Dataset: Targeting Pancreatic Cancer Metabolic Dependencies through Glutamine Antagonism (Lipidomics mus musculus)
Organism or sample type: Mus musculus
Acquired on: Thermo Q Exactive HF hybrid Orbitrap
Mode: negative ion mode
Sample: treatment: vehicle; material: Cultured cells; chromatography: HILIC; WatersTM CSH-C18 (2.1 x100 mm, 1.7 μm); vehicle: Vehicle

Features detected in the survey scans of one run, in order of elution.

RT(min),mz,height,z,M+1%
13.95,494.2217,1.7e4,-,-
13.95,554.3705,1.5e4,-,-
13.95,505.5786,1.1e4,-,-
13.95,465.1703,9.6e3,-,-
13.98,902.5666,7.3e4,-,-
13.98,929.5870,6.6e4,1,48
13.98,875.6024,6.5e4,-,-
13.98,878.6282,5.2e4,-,-
13.98,898.5799,5.1e4,-,-
13.98,1002.5967,4.7e4,1,82
13.98,920.6412,4.7e4,-,-
13.98,882.5542,4.4e4,-,-
13.98,980.5826,2.9e4,-,-
13.98,902.5230,2.8e4,-,-
13.98,880.6088,2.8e4,-,-
13.98,371.0658,2.5e4,-,-
13.98,906.6236,2.1e4,-,-
13.98,1076.6008,2.0e4,-,-
13.98,897.6013,1.8e4,-,-
13.98,405.3035,1.8e4,-,-
13.98,378.1534,1.5e4,-,-
13.98,561.4866,1.2e4,-,-
13.98,686.4319,1.2e4,-,-
13.98,675.4987,1.2e4,-,-
13.98,465.2032,9.1e3,-,-
14.00,872.6010,6.5e4,1,69
14.00,659.5474,3.8e4,1,34
14.00,858.5853,3.8e4,1,47
14.00,783.5169,2.2e4,-,-
14.00,905.5411,2.2e4,-,-
14.00,882.6231,1.9e4,-,-
14.00,613.3970,1.6e4,-,-
14.00,377.1581,1.0e4,-,-
14.02,782.5323,5.9e4,-,-
14.02,690.5086,5.9e4,-,-
14.02,867.6606,3.4e4,-,-
14.02,864.6341,2.1e4,-,-
14.02,727.5289,2.1e4,-,-
14.02,922.6169,1.4e4,-,-
14.02,583.3530,1.3e4,-,-
